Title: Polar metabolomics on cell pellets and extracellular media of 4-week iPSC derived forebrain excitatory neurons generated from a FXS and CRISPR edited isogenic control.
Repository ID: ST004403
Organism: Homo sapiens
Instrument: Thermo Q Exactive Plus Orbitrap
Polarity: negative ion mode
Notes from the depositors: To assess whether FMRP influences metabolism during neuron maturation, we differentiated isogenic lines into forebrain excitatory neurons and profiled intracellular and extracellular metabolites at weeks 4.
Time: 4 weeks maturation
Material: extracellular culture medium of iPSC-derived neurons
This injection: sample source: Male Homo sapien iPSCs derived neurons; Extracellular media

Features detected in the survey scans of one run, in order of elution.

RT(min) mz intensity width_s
2.16 552.113 4.0e5 17
2.18 226.073 9.3e5 3
2.18 253.084 6.4e5 3
2.18 112.998 2.8e5 6
2.18 245.068 2.3e5 3
2.18 240.108 2.2e5 3
2.21 406.174 4.3e5 10
2.23 88.039 3.4e5 24
2.25 85.028 2.5e5 6
2.30 234.113 9.7e5 7
2.30 145.015 4.9e5 9
2.30 106.004 4.1e5 24
2.30 208.062 4.1e5 13
2.30 112.998 3.6e5 16
2.30 207.052 3.0e5 6
2.30 247.095 2.4e5 11
2.30 150.049 2.2e5 6
2.30 307.107 2.1e5 6
2.32 121.027 1.3e6 11
2.32 124.014 8.9e5 11
2.32 80.000 7.8e5 7
2.32 106.036 7.5e5 9
2.32 84.019 6.3e5 13
2.32 106.043 5.8e5 7
2.32 96.032 5.8e5 13
2.32 109.998 4.3e5 10
2.32 205.109 4.3e5 7
2.32 96.019 3.8e5 11
2.32 127.014 3.8e5 8
2.32 105.032 3.6e5 10
2.32 197.046 3.5e5 7
2.32 174.049 3.2e5 6
2.32 219.052 2.9e5 13
2.32 203.076 2.8e5 10
2.32 185.066 2.5e5 7
2.32 242.080 2.4e5 4
2.32 143.070 2.4e5 10
2.32 233.079 2.2e5 4
2.34 242.176 2.5e5 7
2.37 134.059 5.8e5 11
2.37 200.129 5.3e5 6
2.37 204.052 4.5e5 13
2.37 122.054 3.9e5 14
2.37 171.138 2.8e5 16
2.37 415.140 2.1e5 10
2.39 255.100 1.4e6 4
2.39 229.084 1.2e6 4
2.39 146.046 1.2e6 11
2.39 148.062 1.2e6 13
2.39 224.094 1.1e6 4
2.39 242.105 1.1e6 11
2.39 219.088 9.7e5 11
2.39 227.105 9.6e5 11
2.39 223.073 9.3e5 11
2.39 181.051 8.8e5 6
2.39 197.058 8.2e5 13
2.39 216.052 7.9e5 10
2.39 267.100 7.9e5 11
2.39 257.116 7.8e5 10
2.39 144.043 7.8e5 11
2.39 269.116 7.7e5 11
2.39 222.078 7.6e5 4
2.39 266.116 7.5e5 4
2.39 195.067 7.3e5 13
2.39 206.068 7.1e5 13
2.39 171.030 6.8e5 11
2.39 189.089 6.4e5 13
2.39 220.084 6.2e5 12
2.39 249.089 6.1e5 4
2.39 214.109 6.1e5 14
2.39 192.088 6.1e5 13
2.39 180.041 6.0e5 13
2.39 170.072 5.9e5 13
2.39 188.082 5.8e5 13
2.39 238.085 5.6e5 4
2.39 231.100 5.4e5 11
2.39 156.031 5.2e5 11
2.39 175.098 5.2e5 14
2.39 217.109 5.1e5 7
2.39 199.081 5.0e5 13
2.39 234.100 4.9e5 11
2.39 226.085 4.9e5 4
2.39 256.095 4.4e5 10
2.39 280.132 4.3e5 10
2.39 221.068 4.2e5 10
2.39 263.105 4.2e5 11
2.39 192.041 4.1e5 11
2.39 147.075 4.0e5 11
2.39 151.025 4.0e5 10
2.39 233.068 4.0e5 9
2.39 252.089 4.0e5 11
2.39 174.086 4.0e5 13
2.39 188.065 3.9e5 11
2.39 214.092 3.7e5 7
2.39 165.030 3.7e5 7
2.39 245.079 3.7e5 6
2.39 232.120 3.5e5 5
2.39 143.047 3.5e5 6
2.39 195.088 3.5e5 7
2.39 209.067 3.4e5 13
2.39 223.083 3.3e5 4
2.39 867.225 3.1e5 6
2.39 243.089 2.6e5 6
2.39 311.138 2.6e5 4
2.39 258.111 2.6e5 6
2.39 255.064 2.5e5 4
2.39 224.069 2.4e5 7
2.39 295.106 2.3e5 4
2.44 205.159 2.5e5 6
2.46 242.566 1.4e6 5
2.46 237.124 6.5e5 7
2.46 213.963 6.3e5 9
2.46 186.113 4.0e5 6
2.46 273.125 3.4e5 6
2.46 76.969 2.9e5 6
2.46 91.021 2.4e5 7
2.47 236.093 3.7e5 14
2.49 118.903 8.4e5 14
2.49 172.991 8.1e5 13
2.49 116.906 8.0e5 14
2.51 157.086 2.4e5 7
2.53 135.044 1.2e6 21
2.53 101.023 2.9e5 16
2.53 224.069 2.1e5 6
2.56 420.070 5.3e5 45
2.56 211.062 3.2e5 6
2.56 102.009 2.6e5 9
2.56 147.038 2.1e5 9
2.58 106.047 6.4e5 9
2.58 167.045 4.3e5 13
2.58 162.893 3.4e5 11
2.58 85.028 3.1e5 16
2.58 174.049 3.1e5 9
2.58 150.049 3.0e5 7
2.58 217.109 3.0e5 6
2.58 199.170 2.7e5 9
2.58 275.127 2.2e5 4
2.63 144.019 1.3e6 34
2.63 115.029 1.3e6 37
2.63 181.051 7.5e5 34
2.63 156.031 5.1e5 35
2.63 145.039 3.8e5 9
2.65 177.041 1.4e6 34
2.65 149.035 1.3e6 37
2.65 123.030 1.2e6 35
2.65 119.035 1.1e6 35
2.65 124.014 1.1e6 35
2.65 154.061 1.1e6 37
2.65 126.030 1.0e6 34
2.65 141.020 9.9e5 34
2.65 201.089 9.8e5 34
2.65 96.032 9.5e5 9
2.65 174.041 9.0e5 35
2.65 141.030 8.8e5 34
2.65 80.000 8.0e5 13
2.65 144.043 7.1e5 35
2.65 72.992 6.7e5 17
2.65 87.007 5.7e5 50
2.65 120.043 5.4e5 34
2.65 204.052 5.3e5 33
2.65 201.041 5.1e5 11
2.65 178.081 4.8e5 20
2.65 192.041 4.8e5 34
2.65 112.003 4.7e5 16
2.65 221.104 4.6e5 4
2.65 77.013 4.5e5 11
2.65 166.025 4.4e5 31
2.65 129.029 4.3e5 35
2.65 147.019 4.1e5 7
2.65 80.024 4.0e5 6
2.65 129.032 3.8e5 20
2.65 121.014 3.7e5 9
2.65 234.063 3.6e5 4
2.65 219.052 3.5e5 14
2.65 147.043 3.4e5 17
2.65 243.089 2.5e5 7
2.65 231.063 2.2e5 6
2.67 85.003 8.8e5 10
2.67 186.067 8.2e5 34
2.67 202.109 4.3e5 28
2.67 112.014 4.1e5 87
2.67 205.109 3.2e5 24
2.70 185.046 1.4e6 35
2.70 226.073 1.4e6 3
2.70 224.094 1.2e6 13
2.70 242.105 1.2e6 13
2.70 213.078 1.1e6 35
2.70 227.105 1.1e6 14
2.70 232.084 1.1e6 13
2.70 251.105 1.1e6 3
2.70 253.084 1.0e6 3
2.70 223.073 9.9e5 13
2.70 240.089 9.9e5 13
2.70 207.088 9.8e5 34
2.70 106.048 9.5e5 10
2.70 230.068 9.5e5 13
2.70 257.116 9.5e5 3
2.70 106.036 9.4e5 4
2.70 244.084 9.3e5 3
2.70 267.100 9.1e5 13
